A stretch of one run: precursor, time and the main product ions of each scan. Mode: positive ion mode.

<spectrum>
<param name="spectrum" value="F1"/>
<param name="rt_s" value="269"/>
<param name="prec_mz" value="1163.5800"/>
<m_z>201.0324 203.0789 211.0625 231.1338 426.1458 470.1296 527.3323 691.1658 692.2951 739.1655 759.8957 761.3566 830.3749 832.1354 853.3262 858.8316 901.2414 903.7541 909.2013 981.0075 997.1721 998.2496 1050.3829 1068.9218 1073.4204 1088.5601 1115.9403 1120.4633 1128.3113 1132.1857 1137.9138 1145.9481 1146.9663 1147.1396 1148.8026 1156.2982</m_z>
<rel>29 31 32 31 44 32 31 29 53 32 100 34 32 34 52 32 34 39 31 79 40 79 31 39 53 35 50 32 29 45 34 31 32 31 35 31</rel>
</spectrum>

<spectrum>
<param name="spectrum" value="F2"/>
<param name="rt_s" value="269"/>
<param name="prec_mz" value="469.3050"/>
<m_z>105.0738 114.0650 119.0913 128.0688 129.0720 133.1013 135.1197 145.1116 159.1147 159.1254 174.1345 187.1500 195.1177 203.1384 203.1510 203.1814 204.1446 205.1570 211.0615 213.1575 227.1772 231.1349 231.1713 251.1555 257.1900 265.0532 267.2253 281.1886 338.1895 409.3238 413.3078 427.2989 427.3155 451.3214 452.2543 453.2415</m_z>
<rel>36 24 37 30 24 40 40 36 32 26 21 29 22 28 24 39 24 67 22 20 22 100 58 20 24 38 27 22 30 41 23 20 20 65 33 27</rel>
</spectrum>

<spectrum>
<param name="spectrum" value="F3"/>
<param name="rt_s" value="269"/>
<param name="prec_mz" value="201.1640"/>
<m_z>57.0734 58.0635 67.0529 91.0576 96.9350 97.9637 105.0729 109.1021 109.9706 117.0693 125.0760 127.1081 127.1140 128.1090 128.1146 129.0333 129.0665 130.0772 142.0739 144.0766 146.0941 155.0634 156.0431 156.0811 157.0885 158.0994 159.1003 160.0809 160.1147 173.1199 173.8801 174.1270 183.0483 184.1711 185.1754 186.1257</m_z>
<rel>38 9 10 11 9 15 14 33 12 10 10 35 100 12 11 11 12 11 10 10 21 37 29 22 12 11 12 10 13 11 19 39 10 75 11 22</rel>
</spectrum>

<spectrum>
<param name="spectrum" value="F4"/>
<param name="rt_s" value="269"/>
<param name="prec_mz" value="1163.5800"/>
<m_z>185.1748 249.1113 353.1451 528.2031 549.0533 576.3423 610.2413 623.4306 638.3524 643.3195 649.1586 655.3489 703.9780 706.3342 708.6129 819.2609 862.0579 870.4173 889.4303 953.8226 964.3821 972.7643 980.4430 996.6915 1053.9507 1061.1375 1083.5537 1102.2811 1116.8850 1158.3784 1159.3687 1160.2905 1161.0847 1163.5709</m_z>
<rel>10 10 10 22 11 27 11 13 12 10 10 11 13 18 14 22 53 10 15 25 10 16 12 23 13 10 51 18 17 12 10 10 11 100</rel>
</spectrum>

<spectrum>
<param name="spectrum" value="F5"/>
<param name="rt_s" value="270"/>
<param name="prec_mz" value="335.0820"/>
<m_z>84.0774 93.0736 97.0015 109.1102 112.9917 112.9976 115.0023 115.0084 153.0284 159.1160 171.0281 173.0517 178.1076 185.0505 198.1112 199.1379 207.0967 213.1279 215.0584 231.0919 232.0987 251.1523 254.1956 261.1138 265.0653 274.2163 277.0696 289.1299 290.0493 295.1479 295.2231 300.1876 300.1956 317.1436 318.2005 318.2141</m_z>
<rel>8 11 8 8 14 13 10 21 9 10 10 85 13 13 9 10 18 14 14 41 8 11 14 9 14 11 18 8 100 13 11 8 24 23 50 65</rel>
</spectrum>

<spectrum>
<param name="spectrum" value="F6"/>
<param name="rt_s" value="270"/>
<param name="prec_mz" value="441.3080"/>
<m_z>105.0375 135.1171 143.0878 145.1043 147.0915 163.1478 169.0372 189.1625 191.1872 200.1804 207.1702 207.1778 208.1738 213.1600 213.1737 215.1394 219.1440 220.1461 235.1727 247.1723 263.1487 277.1287 305.2621 306.1690 311.0318 311.0998 314.2582 383.2924 396.1432 397.3057 405.3126 407.0871 423.3340 424.2147 424.3164 424.3320</m_z>
<rel>29 35 47 36 27 28 29 54 38 27 99 100 29 45 59 38 29 42 30 27 35 28 31 28 38 33 42 35 27 27 54 32 55 52 44 32</rel>
</spectrum>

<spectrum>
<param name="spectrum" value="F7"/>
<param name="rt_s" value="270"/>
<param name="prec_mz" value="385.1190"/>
<m_z>96.0825 107.0822 108.0152 111.0477 112.0844 112.1149 119.0902 170.1620 179.9631 187.1102 189.0585 191.0474 205.0492 210.1832 213.0563 214.1708 220.0776 222.0805 229.0854 265.1490 269.7051 282.1724 290.0282 307.0644 312.1649 322.1875 343.2032 354.0882 367.1035 367.1194 367.1891 368.1057 368.1204 368.2118 373.2243 385.1133</m_z>
<rel>50 29 33 34 70 60 39 38 29 31 45 33 53 48 45 34 31 53 32 50 31 39 41 52 40 31 39 48 33 100 44 66 43 39 33 75</rel>
</spectrum>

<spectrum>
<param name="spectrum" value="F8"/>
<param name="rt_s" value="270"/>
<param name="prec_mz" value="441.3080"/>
<m_z>79.0590 114.0972 119.0811 121.1034 135.1186 147.1145 149.1367 156.0684 158.0867 163.1487 171.1188 173.1329 181.0892 201.1363 206.0498 207.1792 212.1209 212.1396 215.1420 217.1637 219.1382 220.1501 221.2010 259.1577 328.0065 347.1930 359.2496 361.0827 382.3213 393.9997 397.3144 405.3105 423.0869 423.3315 425.2332 441.3087</m_z>
<rel>38 38 59 78 54 47 41 48 48 41 51 80 37 55 40 54 43 56 53 57 47 39 48 47 46 37 62 48 43 41 77 78 39 41 43 100</rel>
</spectrum>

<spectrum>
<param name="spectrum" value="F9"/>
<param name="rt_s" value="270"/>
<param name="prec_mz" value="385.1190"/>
<m_z>84.0452 86.0576 97.0386 97.0746 107.0562 138.0290 138.0998 149.0892 161.0636 168.1428 181.1230 182.0535 182.1527 185.1337 199.1861 199.9976 206.1136 224.1299 229.0884 254.9313 271.1097 276.1158 286.0805 296.1770 300.2160 309.1722 317.1678 326.2820 343.2420 344.1547 345.1020 352.2516 367.1048 368.0480 368.2372 383.2107</m_z>
<rel>14 15 15 13 34 15 19 14 30 14 24 21 14 21 13 17 16 18 15 27 15 24 19 24 20 16 20 14 19 15 61 48 100 19 21 14</rel>
</spectrum>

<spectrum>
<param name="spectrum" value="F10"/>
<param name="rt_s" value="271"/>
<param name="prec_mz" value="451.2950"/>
<m_z>81.0369 95.0868 109.0636 121.0964 131.0892 133.1008 134.1087 145.0986 147.1205 163.1066 171.1179 173.1387 175.1463 187.1478 188.0512 203.1467 205.1577 209.1425 213.1258 214.1469 231.1449 245.0734 249.0809 273.1411 279.1757 296.2224 339.2329 349.1364 387.3228 389.1514 391.3129 406.2216 415.3166 433.1712 433.3068 434.3215</m_z>
<rel>34 50 43 35 34 100 50 40 50 35 42 34 62 80 34 62 65 45 66 62 64 69 60 36 57 43 36 66 45 62 56 34 38 55 69 70</rel>
</spectrum>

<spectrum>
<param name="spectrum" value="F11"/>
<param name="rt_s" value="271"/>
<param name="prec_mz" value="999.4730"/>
<m_z>221.1560 332.1370 340.1620 370.3748 507.3681 510.0664 520.1540 603.2862 616.3751 637.7991 643.2291 644.1754 648.2380 656.1502 701.6600 729.1572 768.7289 773.4484 783.1904 816.2996 833.8952 834.3428 857.2620 870.0684 947.7921 948.9636 955.4092 960.9371 963.4458 980.3776 980.4789 983.2032 984.4996 985.4592 996.6910 999.4595</m_z>
<rel>1 1 1 1 1 2 1 1 1 1 1 1 1 1 1 1 1 1 2 1 1 1 2 1 1 1 1 1 1 1 1 1 2 1 1 100</rel>
</spectrum>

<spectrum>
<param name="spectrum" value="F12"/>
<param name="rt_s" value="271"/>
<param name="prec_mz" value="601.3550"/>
<m_z>145.1038 154.0582 159.1152 189.1644 201.1634 205.1608 209.1327 212.1314 261.1605 288.0585 290.0846 299.2008 311.1944 338.1166 346.0225 369.0868 396.1893 396.2488 411.2990 421.3193 426.1133 433.3127 469.3378 470.3362 470.3574 470.4857 471.3431 516.3757 520.3725 520.9390 528.1551 541.3513 559.2260 583.3635 585.1544 601.3564</m_z>
<rel>23 23 22 54 28 21 41 41 35 26 39 23 36 34 25 26 35 24 23 25 34 41 63 36 21 27 28 33 23 21 21 26 28 29 37 100</rel>
</spectrum>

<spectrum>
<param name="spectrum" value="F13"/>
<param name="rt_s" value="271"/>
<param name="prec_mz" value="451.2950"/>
<m_z>100.1105 121.0969 145.0999 147.1187 147.1252 148.1240 157.1051 161.1335 175.1446 181.0798 187.0262 187.1437 192.1032 205.1562 211.1544 213.1286 228.1434 231.1423 237.1611 248.1342 249.0715 271.2085 307.2276 329.2334 335.1736 389.1492 391.1341 393.2215 409.2778 410.3266 411.2072 433.1776 433.2905 434.2188 434.2593 434.3182</m_z>
<rel>36 31 41 28 38 26 27 65 60 28 29 43 27 69 29 100 29 50 27 27 46 36 29 64 28 31 31 51 28 35 29 87 34 27 27 77</rel>
</spectrum>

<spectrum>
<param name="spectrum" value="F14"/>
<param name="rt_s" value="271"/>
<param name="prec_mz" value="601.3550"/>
<m_z>115.0479 117.0645 123.0844 145.0436 185.0839 185.1284 187.1499 189.1754 214.1239 217.2171 223.1670 227.1115 231.1484 238.1099 240.0857 311.1811 313.1880 314.1696 325.2101 331.2938 350.1601 371.1224 401.6514 433.3096 435.2606 451.2930 451.3273 461.2068 469.3363 471.3578 526.8362 548.2212 564.3282 583.3554 584.3185 584.3717</m_z>
<rel>29 26 21 20 20 26 19 30 20 21 57 25 57 34 25 25 34 23 23 20 34 27 27 23 25 19 21 21 100 19 20 23 25 27 22 25</rel>
</spectrum>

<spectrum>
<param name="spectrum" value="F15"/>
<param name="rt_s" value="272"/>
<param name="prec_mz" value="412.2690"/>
<m_z>103.0400 107.0492 112.1082 114.0902 120.0838 129.0791 131.1209 142.1612 148.1337 149.1033 155.1216 155.1284 167.0810 176.0792 181.0042 181.0165 196.0596 196.1679 198.1145 210.1447 210.1549 211.0631 212.1298 223.1024 250.0883 265.0674 281.1973 286.1861 298.1424 305.1397 323.2218 328.2079 352.2629 371.1981 395.1574 395.1761</m_z>
<rel>9 9 11 16 12 14 11 11 12 33 16 15 19 10 100 19 14 12 10 10 9 9 20 10 9 10 10 9 12 11 13 13 10 14 10 12</rel>
</spectrum>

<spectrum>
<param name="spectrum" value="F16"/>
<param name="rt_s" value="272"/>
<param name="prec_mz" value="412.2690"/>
<m_z>100.1166 114.0954 134.0776 136.1199 138.0993 150.1049 172.1571 173.1454 180.9995 181.0076 182.0238 182.9977 185.0631 189.1034 195.0998 196.1415 209.1684 211.1176 218.0563 220.1941 244.2084 267.1218 276.7324 279.3007 310.6788 322.2486 323.2537 339.1198 340.2669 349.1133 351.1883 355.1719 356.0991 371.1082 394.1656 395.1964</m_z>
<rel>27 61 9 11 15 8 8 12 20 100 12 16 11 7 17 15 12 9 9 20 18 7 8 9 9 9 24 9 20 11 7 12 7 10 8 15</rel>
</spectrum>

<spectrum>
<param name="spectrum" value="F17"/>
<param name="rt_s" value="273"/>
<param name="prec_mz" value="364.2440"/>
<m_z>85.0275 107.0908 121.1014 129.0754 139.0828 145.1060 165.0620 175.1110 176.0192 189.0352 191.1182 199.1515 203.1266 206.0780 207.1042 210.0350 211.1514 225.1440 227.1456 228.1646 246.1893 264.1861 264.2053 282.2103 282.2206 282.9680 283.2192 306.1364 322.1380 324.1557 346.1556 346.1986 347.1658 347.1833 347.2767 349.1186</m_z>
<rel>17 17 26 18 15 28 20 33 16 19 20 25 18 17 35 21 37 23 17 27 51 24 100 57 18 17 25 20 17 17 19 28 19 23 31 23</rel>
</spectrum>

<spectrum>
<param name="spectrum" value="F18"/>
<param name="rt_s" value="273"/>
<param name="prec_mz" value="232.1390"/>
<m_z>69.0475 91.0597 102.0419 106.0659 107.0445 107.0652 115.0518 118.0689 119.0772 120.9911 121.0729 129.0710 141.0691 144.0379 150.1290 156.0391 157.0514 157.0901 158.0550 158.1090 160.9904 161.0741 163.0782 173.0948 176.1025 176.1193 181.8600 186.0989 188.1247 189.1284 191.0824 202.0816 203.0785 203.0942 205.1022 217.1198</m_z>
<rel>4 6 5 100 4 5 12 11 6 5 5 7 9 5 4 4 5 4 5 5 6 6 7 4 4 4 7 9 5 5 6 4 8 6 9 5</rel>
</spectrum>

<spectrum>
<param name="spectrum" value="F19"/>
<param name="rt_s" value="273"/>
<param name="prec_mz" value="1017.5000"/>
<m_z>61.0298 218.0533 234.2775 446.2408 465.0871 473.2223 473.3619 502.2964 511.8947 547.2139 563.8073 572.2957 602.5989 606.5790 696.1739 712.8441 723.4216 729.3739 761.2933 774.4031 797.9425 846.6984 859.3674 874.3945 880.2795 880.3097 886.7980 903.3409 914.8551 950.9537 951.2221 959.1072 981.8397 994.2479 1009.7350 1017.5135</m_z>
<rel>3 4 6 5 3 3 3 3 3 3 5 3 4 4 7 5 3 3 4 3 3 3 3 3 5 5 3 5 3 4 3 4 4 4 3 100</rel>
</spectrum>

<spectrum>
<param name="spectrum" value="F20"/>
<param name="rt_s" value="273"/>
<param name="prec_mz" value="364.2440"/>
<m_z>81.0749 99.0339 123.0545 128.0661 151.0632 182.0678 185.0800 189.1753 199.1598 204.0954 220.1351 223.1008 225.0641 231.1160 238.1389 245.1137 246.1858 246.1989 254.0572 261.1023 264.1880 264.1980 274.1368 275.1664 282.1950 282.2144 294.2550 302.0892 303.1611 305.1354 305.1819 307.1499 319.1970 321.2260 337.2114 346.2753</m_z>
<rel>25 13 18 14 20 14 13 13 18 16 14 13 13 13 13 13 100 22 14 17 21 51 13 14 19 40 19 16 16 14 15 27 17 15 27 17</rel>
</spectrum>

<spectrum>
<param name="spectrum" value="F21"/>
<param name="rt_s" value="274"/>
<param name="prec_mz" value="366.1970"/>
<m_z>121.0636 123.1208 135.0807 149.0291 151.0423 164.0826 164.1370 170.1111 185.0138 197.1318 208.0834 210.1578 257.1521 258.1621 259.1678 260.1689 261.0765 267.1580 275.1624 275.1738 283.1719 285.1368 289.1505 289.1807 301.1836 302.1804 308.0699 308.2350 319.1876 319.2015 320.1959 321.9973 337.2042 338.1996 338.2095 349.0744</m_z>
<rel>3 4 3 7 3 4 4 4 3 4 3 4 5 4 4 3 4 4 49 17 3 3 4 10 6 4 3 5 31 20 8 5 100 9 5 4</rel>
</spectrum>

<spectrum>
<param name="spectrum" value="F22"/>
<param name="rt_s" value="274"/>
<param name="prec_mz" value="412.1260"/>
<m_z>83.0858 112.1089 120.0808 132.0651 138.0600 153.0816 168.1375 177.0826 178.1290 181.0051 182.0108 182.1481 193.0891 196.1346 200.1664 209.1639 210.1487 232.1460 241.0742 245.1378 248.9390 276.7205 283.1926 287.1479 313.0451 313.0577 319.0710 322.0560 337.2090 351.1908 355.1262 355.1478 363.0522 371.1799 394.2234 395.1762</m_z>
<rel>6 5 9 7 6 8 5 6 8 100 8 10 7 22 6 7 5 12 7 11 8 7 8 5 6 10 8 5 7 7 13 7 6 5 5 22</rel>
</spectrum>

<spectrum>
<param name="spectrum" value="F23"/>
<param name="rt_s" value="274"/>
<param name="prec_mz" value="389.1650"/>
<m_z>100.0743 102.9489 109.0682 116.1074 163.0900 180.0768 185.1343 192.0757 195.0867 211.1467 218.1182 231.0722 245.0469 253.1055 261.0191 267.0756 273.1017 275.1443 280.1043 281.0787 293.1425 300.1727 303.1476 310.1087 312.0884 313.1661 316.7178 323.0983 329.2118 343.1849 343.2104 349.1368 349.1655 359.1479 369.3142 371.1848</m_z>
<rel>33 33 59 100 43 34 28 64 49 39 31 26 32 28 29 32 26 36 32 26 28 82 39 32 41 54 40 68 38 79 41 28 28 28 33 70</rel>
</spectrum>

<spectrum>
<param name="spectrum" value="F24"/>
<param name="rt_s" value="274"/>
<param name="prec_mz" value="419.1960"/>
<m_z>95.0487 107.0872 136.0490 149.0207 149.1333 158.1047 161.0844 208.1366 227.1210 237.1503 240.0916 241.0691 244.1019 249.1491 257.0631 263.1372 269.0762 277.1137 283.1184 305.0929 305.1576 305.1707 306.1589 321.2315 344.1863 349.1209 354.0698 357.2235 374.0598 376.1756 389.2015 389.2200 390.2206 392.2617 404.1088 419.1918</m_z>
<rel>2 3 3 6 3 2 2 2 2 3 3 3 2 3 2 3 2 2 3 2 100 31 7 3 2 4 2 2 2 2 4 11 5 2 3 15</rel>
</spectrum>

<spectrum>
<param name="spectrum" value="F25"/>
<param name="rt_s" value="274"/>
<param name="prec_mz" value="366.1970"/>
<m_z>98.0622 114.0925 121.0320 121.0702 169.0634 174.8835 180.1432 182.1328 193.0504 209.0878 215.1155 225.1613 237.0925 245.1558 251.0885 257.1494 258.1522 267.1575 271.1634 271.1768 273.2010 275.1660 276.1697 284.1682 289.1771 291.1285 314.1437 319.1908 320.2055 337.2015 337.2297 338.1961 338.2111 348.2543 349.2016 366.1925</m_z>
<rel>3 4 5 3 8 3 4 4 4 4 4 3 3 7 5 6 4 4 6 4 3 79 9 4 9 5 3 65 5 100 3 8 17 5 4 12</rel>
</spectrum>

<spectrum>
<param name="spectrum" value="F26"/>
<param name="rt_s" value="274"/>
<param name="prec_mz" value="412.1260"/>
<m_z>72.0460 97.0309 98.0954 100.1129 120.0802 132.0655 149.1353 153.0060 153.0257 176.0687 180.1399 181.0067 182.0088 187.0598 196.1451 204.0563 209.1675 211.1835 213.1885 219.0853 223.2269 225.0998 232.1468 232.1566 255.0907 258.0676 276.7393 294.0461 313.0498 351.1748 355.1385 359.1841 376.2173 395.1364 395.1674 395.2584</m_z>
<rel>6 4 4 7 5 6 4 5 6 8 4 100 21 4 7 7 5 4 5 5 4 7 5 6 4 4 5 5 15 8 22 5 4 6 27 5</rel>
</spectrum>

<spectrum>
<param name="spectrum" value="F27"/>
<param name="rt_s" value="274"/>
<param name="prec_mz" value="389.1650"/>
<m_z>105.0715 121.0267 137.0822 138.1245 139.0771 151.0418 155.0324 169.9733 177.0575 181.0745 188.0349 195.0247 214.0938 214.1512 215.1216 218.1289 227.1954 233.0851 264.0713 269.0813 273.1278 273.1770 301.3615 305.1854 309.1348 311.0882 315.0529 315.2941 317.1121 344.1904 345.1724 348.1844 353.1477 359.1861 372.2156 389.1679</m_z>
<rel>60 28 50 46 50 99 33 57 31 32 41 49 28 31 34 44 28 29 46 32 41 30 38 44 30 36 37 83 34 100 29 41 54 36 86 79</rel>
</spectrum>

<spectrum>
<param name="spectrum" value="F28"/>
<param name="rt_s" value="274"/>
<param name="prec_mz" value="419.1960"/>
<m_z>121.0348 127.0631 135.0890 137.0325 137.0628 142.0889 146.0784 169.0783 176.0891 185.1290 194.0243 217.1116 217.1192 225.0283 229.2086 249.1306 260.0444 260.2764 273.2207 276.1706 305.1532 305.1658 306.1578 322.2216 332.0750 350.0765 358.1775 368.6837 380.1181 387.1506 389.2007 389.2148 389.2366 390.2261 401.1637 402.2716</m_z>
<rel>4 4 6 6 7 7 5 4 8 4 6 8 6 7 4 5 5 20 6 7 100 60 14 5 4 5 4 5 5 6 13 35 9 13 6 11</rel>
</spectrum>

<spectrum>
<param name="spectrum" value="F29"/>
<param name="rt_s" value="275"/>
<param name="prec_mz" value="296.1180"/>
<m_z>79.0329 101.1192 107.0885 114.0523 116.0554 121.0319 122.1077 125.0569 136.0759 137.0562 138.9591 139.0838 140.9957 153.0455 160.1208 166.1254 177.0710 177.0884 179.1124 185.0939 192.1332 197.0427 197.1366 207.1077 214.0921 215.0800 216.2156 233.0775 235.9947 237.1965 247.0334 251.0969 260.0225 279.1576 279.1702 280.0630</m_z>
<rel>46 23 27 56 24 32 29 25 21 28 21 30 33 24 31 46 30 28 60 29 36 44 34 31 32 64 28 31 32 23 100 23 21 21 25 24</rel>
</spectrum>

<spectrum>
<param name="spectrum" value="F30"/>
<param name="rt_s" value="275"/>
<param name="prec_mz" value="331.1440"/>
<m_z>95.0747 95.0880 107.0619 112.0006 115.0489 122.0562 145.1116 149.1047 177.0522 177.0936 184.0934 188.1155 197.0439 199.1517 201.1183 202.0865 206.1189 215.0715 215.0915 223.1507 227.1099 230.1298 231.1147 242.1071 245.1175 257.0361 257.1106 259.1201 259.1530 273.1345 287.1423 288.1382 295.0148 296.1135 304.0965 313.0594</m_z>
<rel>7 7 14 8 7 7 10 8 7 7 16 14 7 8 13 7 14 9 9 13 27 7 9 11 7 7 9 16 11 100 7 12 9 7 7 7</rel>
</spectrum>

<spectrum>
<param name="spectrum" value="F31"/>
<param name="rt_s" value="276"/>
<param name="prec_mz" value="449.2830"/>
<m_z>86.0604 110.0771 119.0904 121.1098 130.0439 148.0664 152.0715 152.1125 156.1387 159.1153 159.1225 161.0604 167.0741 183.1149 210.0559 211.1035 212.0308 224.0533 229.1517 253.0714 258.0825 294.1467 308.1165 312.2070 320.2343 361.1941 362.9493 363.2192 388.1523 403.3016 404.3009 405.2261 421.2189 429.1780 431.3001 441.2628</m_z>
<rel>30 27 63 100 30 37 31 58 38 66 33 27 63 44 36 34 27 29 53 44 54 27 82 27 27 29 57 100 33 45 41 66 27 30 36 33</rel>
</spectrum>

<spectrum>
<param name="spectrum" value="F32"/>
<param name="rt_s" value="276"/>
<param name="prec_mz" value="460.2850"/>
<m_z>88.0849 89.0598 89.0647 97.9765 98.0615 103.0730 110.1087 114.0968 121.1074 133.0873 135.0871 141.1006 143.1066 148.0815 162.0260 165.0948 177.1110 177.1204 187.1445 217.1608 231.1163 235.1395 266.0312 283.1883 287.1606 303.1252 323.1012 325.1095 327.2147 343.2021 363.1961 378.1455 419.2401 443.2116 443.2657 460.2875</m_z>
<rel>12 44 15 13 11 11 15 19 13 100 16 15 32 13 9 11 29 28 9 12 15 11 13 9 16 17 15 11 13 11 11 14 11 19 32 37</rel>
</spectrum>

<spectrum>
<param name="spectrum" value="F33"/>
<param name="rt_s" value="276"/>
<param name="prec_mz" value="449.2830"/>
<m_z>99.0514 115.0572 122.1032 132.0464 145.9723 149.0951 170.1241 171.1127 176.0333 179.0859 189.0693 205.0561 218.1705 256.1426 260.1823 261.1917 271.1363 289.1449 308.0181 334.2235 339.2051 341.0471 351.2136 369.0670 371.0385 371.2035 373.1389 404.2123 405.2843 431.2042 431.2515 432.2517 432.2875 433.1928 433.2073 433.3096</m_z>
<rel>29 28 27 31 84 26 80 25 30 25 33 40 37 45 34 26 25 26 30 28 28 29 34 25 27 25 52 45 48 100 35 31 45 25 25 34</rel>
</spectrum>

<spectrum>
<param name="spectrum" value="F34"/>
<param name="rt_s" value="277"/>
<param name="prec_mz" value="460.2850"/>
<m_z>56.0532 87.0426 89.0611 90.0651 133.0833 133.0914 143.1044 150.1019 168.1424 177.1095 177.1207 187.1355 191.0679 206.0957 208.0273 219.0941 239.1494 245.0932 256.0929 265.0952 265.1462 317.1655 326.0728 333.1511 337.0724 347.1365 373.0687 405.1707 407.2382 419.1805 420.1721 436.2014 443.2057 443.2224 443.2516 443.2901</m_z>
<rel>17 22 100 24 63 63 35 19 14 45 14 49 16 16 15 16 27 23 15 16 24 27 33 16 23 14 14 16 18 25 20 15 27 33 14 19</rel>
</spectrum>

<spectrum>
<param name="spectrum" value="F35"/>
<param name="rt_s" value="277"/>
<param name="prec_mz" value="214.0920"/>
<m_z>92.0556 141.0671 143.0768 144.0791 157.0884 157.0964 158.0959 158.1055 159.0983 159.1091 169.0814 185.0822 185.0916 186.0912 187.0960 199.0979 214.0952</m_z>
<rel>1 1 3 1 8 5 14 3 1 2 1 5 1 100 13 1 2</rel>
</spectrum>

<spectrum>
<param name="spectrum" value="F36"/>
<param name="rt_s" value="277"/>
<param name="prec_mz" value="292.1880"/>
<m_z>81.0504 81.0744 91.0544 91.0623 92.0569 94.0680 105.0658 106.0711 108.0809 114.0951 118.0691 122.0421 123.0455 127.0533 135.1175 138.0620 139.0795 145.1072 151.1381 159.0806 173.1014 174.0974 191.1566 192.0038 200.1653 211.0638 211.1505 218.1603 229.1601 233.1144 234.0384 235.0914 248.0691 252.0816 263.2101 275.1846</m_z>
<rel>5 5 100 23 6 8 6 4 4 5 6 4 4 6 3 6 4 4 4 4 4 3 9 4 57 11 4 4 6 6 6 6 4 3 4 7</rel>
</spectrum>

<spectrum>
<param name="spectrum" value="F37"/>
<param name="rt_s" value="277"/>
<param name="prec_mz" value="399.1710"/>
<m_z>115.1005 117.0720 121.0293 133.1004 133.1054 159.1255 164.0444 169.1054 177.1140 197.1687 215.1520 217.1214 220.1359 223.1438 237.1048 240.1779 261.0989 284.0973 296.2211 299.1298 301.0318 311.1423 314.1668 317.0809 317.1973 319.2239 337.2119 341.1605 355.2147 357.9597 358.2109 359.2301 381.1849 381.2352 382.2275 399.1746</m_z>
<rel>15 11 13 12 28 20 15 15 14 12 11 21 32 11 16 18 31 12 20 11 21 12 12 16 19 17 24 100 18 17 19 12 79 13 12 85</rel>
</spectrum>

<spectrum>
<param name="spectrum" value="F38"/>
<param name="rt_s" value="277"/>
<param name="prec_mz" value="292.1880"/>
<m_z>58.0658 65.0378 91.0510 91.0573 92.0575 103.0578 105.0692 107.0462 107.0602 121.1014 125.0578 143.0847 152.1165 159.0813 163.1077 165.0492 180.0224 182.1051 192.9028 200.1614 200.1703 201.1710 209.0301 210.1333 211.0791 213.1845 214.1792 215.0593 229.1254 250.1902 260.8362 274.1687 275.1797 276.1071 281.1358 292.1899</m_z>
<rel>8 9 62 100 12 4 6 3 4 4 6 4 3 4 6 4 4 4 4 52 54 7 5 4 6 7 4 3 4 4 4 3 7 4 4 3</rel>
</spectrum>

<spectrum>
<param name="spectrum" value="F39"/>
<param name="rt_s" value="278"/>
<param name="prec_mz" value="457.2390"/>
<m_z>86.1011 87.0426 89.0585 99.0885 110.1098 112.1093 115.0793 120.0889 133.0898 136.0461 144.9990 145.0507 147.0634 168.0871 177.1156 189.1748 192.1131 197.0097 201.0588 201.0985 213.1723 219.1480 237.0644 241.1625 258.9421 259.2126 293.2110 305.0833 306.1698 307.0501 383.0122 397.2609 417.1880 439.2291 440.2809 457.2422</m_z>
<rel>13 11 45 22 21 10 14 16 44 14 17 11 17 13 10 40 11 10 13 13 27 12 13 20 10 13 11 14 10 10 12 12 18 31 27 100</rel>
</spectrum>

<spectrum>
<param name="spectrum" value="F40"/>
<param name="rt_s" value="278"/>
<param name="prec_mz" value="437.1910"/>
<m_z>139.0354 181.1249 187.0962 196.1330 206.1565 223.0913 232.0539 235.0697 241.1022 242.2165 263.7164 274.0946 285.1079 287.0582 304.1231 305.1576 312.0609 330.2023 346.2082 349.1127 349.1695 357.1871 359.0802 360.6678 362.0139 366.2067 393.2387 395.1740 397.1623 402.2054 409.1426 419.0406 419.1789 419.2013 420.2655 437.1866</m_z>
<rel>29 29 40 37 40 44 29 29 70 38 35 100 39 33 30 34 30 45 37 30 38 37 30 38 32 50 48 32 30 33 34 40 30 40 74 93</rel>
</spectrum>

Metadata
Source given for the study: cover crops
Preparation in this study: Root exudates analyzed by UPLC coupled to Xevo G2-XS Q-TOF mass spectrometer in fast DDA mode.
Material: root exudate
Title: CoverCrop RootExudates LCMS/MS DDA
Keywords: cover crops
